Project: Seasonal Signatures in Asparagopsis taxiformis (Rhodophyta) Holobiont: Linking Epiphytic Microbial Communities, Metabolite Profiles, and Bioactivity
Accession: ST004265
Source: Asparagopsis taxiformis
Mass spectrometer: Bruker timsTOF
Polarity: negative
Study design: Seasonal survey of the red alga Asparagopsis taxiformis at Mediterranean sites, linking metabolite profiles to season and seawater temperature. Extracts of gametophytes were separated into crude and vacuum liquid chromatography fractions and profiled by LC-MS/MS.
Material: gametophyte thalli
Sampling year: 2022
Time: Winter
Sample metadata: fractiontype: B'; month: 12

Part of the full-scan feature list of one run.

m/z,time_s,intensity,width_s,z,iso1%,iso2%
456.5928,320,1.9e3,9,-,-,-
221.0672,320,1.9e3,27,-,-,-
616.5280,320,1.6e3,16,-,-,-
450.7052,320,1.6e3,31,-,-,-
222.8178,320,1.5e3,23,-,-,-
262.8211,320,1.2e3,8,-,-,-
388.6857,322,3.3e3,35,-,-,-
240.0791,322,2.5e3,29,-,-,-
470.6101,322,2.4e3,38,-,-,-
460.5862,322,2.3e3,8,-,-,-
458.5890,322,2.2e3,5,-,-,-
468.6117,322,1.9e3,22,-,-,-
454.5969,322,1.8e3,19,-,-,-
506.5758,322,1.7e3,5,-,-,-
452.5991,322,1.7e3,19,-,-,-
474.6058,322,1.6e3,20,-,-,-
760.3686,322,1.6e3,14,-,-,-
290.7492,322,1.4e3,17,-,-,-
212.8380,322,1.4e3,20,-,-,-
512.6841,323,2.9e3,11,-,-,-
762.3659,323,2.6e3,25,-,-,-
514.6823,323,2.0e3,8,-,-,-
510.6869,323,2.0e3,8,-,-,-
768.3594,323,1.6e3,14,-,-,-
430.6958,324,3.5e3,38,-,-,-
118.9116,324,3.2e3,145,-,-,-
472.6080,324,2.7e3,34,-,-,-
500.1247,325,3.6e3,7,-,-,-
193.1235,325,3.0e3,7,-,-,-
440.1825,325,2.7e3,7,-,-,-
498.1269,327,2.9e3,7,-,-,-
315.1584,328,3.7e3,6,-,-,-
100.9860,331,1.3e3,9,-,-,-
309.1715,332,2.1e3,11,-,-,-
226.8740,332,1.7e3,121,-,-,-
120.9095,334,3.2e3,160,-,-,-
292.8458,336,1.8e3,98,-,-,-
290.8480,338,1.7e3,169,-,-,-
332.8387,338,1.3e3,33,-,-,-
534.5882,339,2.0e3,4,-,-,-
428.9164,339,1.5e3,5,-,-,-
590.5950,340,2.0e3,7,-,-,-
115.0038,340,2.0e3,6,-,-,-
494.5934,340,1.7e3,9,-,-,-
548.6035,341,2.8e3,8,-,-,-
592.5926,341,2.3e3,9,-,-,-
164.9383,341,2.2e3,12,-,-,-
162.9402,341,2.0e3,14,-,-,-
492.5948,341,1.7e3,10,-,-,-
546.6049,343,2.3e3,6,-,-,-
544.6071,343,1.4e3,5,-,-,-
487.0622,345,3.3e3,7,-,-,-
396.8121,345,1.4e3,26,-,-,-
161.1002,345,1.4e3,5,-,-,-
748.9345,346,1.6e3,14,-,-,-
398.8102,346,1.6e3,24,-,-,-
794.9225,346,1.4e3,8,-,-,-
472.8658,347,2.9e3,8,-,-,-
222.9152,347,2.1e3,79,-,-,-
474.8632,347,1.7e3,4,-,-,-
470.8674,347,1.6e3,4,-,-,-
170.9450,348,2.4e3,5,-,-,-
172.9433,348,2.3e3,5,-,-,-
378.7069,349,2.3e3,71,-,-,-
277.0272,350,1.2e3,5,-,-,-
275.0298,351,1.5e3,5,-,-,-
330.8406,353,1.5e3,69,-,-,-
346.7386,353,1.5e3,6,-,-,-
532.8697,353,1.2e3,11,-,-,-
517.1447,353,1.2e3,5,-,-,-
534.8670,354,1.3e3,11,-,-,-
539.0478,355,2.0e3,4,-,-,-
332.7274,355,1.5e3,8,-,-,-
244.8283,356,2.0e3,58,-,-,-
303.8441,356,1.6e3,5,-,-,-
519.1444,356,1.5e3,4,-,-,-
244.9062,356,1.3e3,14,-,-,-
210.9265,357,2.0e3,6,-,-,-
328.8802,359,1.2e3,15,-,-,-
578.0356,361,2.1e3,5,-,-,-
100.9859,361,1.7e3,106,-,-,-
684.9531,362,2.0e3,13,-,-,-
364.7504,363,2.6e3,4,-,-,-
358.7566,363,2.1e3,7,-,-,-
686.9523,363,2.1e3,16,-,-,-
297.2442,364,2.2e3,14,-,-,-
400.9795,365,2.9e3,6,-,-,-
209.1550,366,1.5e3,6,-,-,-
194.0826,370,3.6e3,6,-,-,-
754.9210,370,3.4e3,12,-,-,-
608.5613,370,3.4e3,5,-,-,-
506.8290,370,2.6e3,15,-,-,-
612.5555,370,2.3e3,4,-,-,-
448.6855,371,3.1e3,4,-,-,-
452.6813,371,2.5e3,4,-,-,-
658.5054,372,2.3e3,4,-,-,-
396.8120,372,1.1e3,12,-,-,-
269.2124,373,1.9e3,11,-,-,-
552.7744,374,3.4e3,9,-,-,-
226.8737,374,1.4e3,17,-,-,-
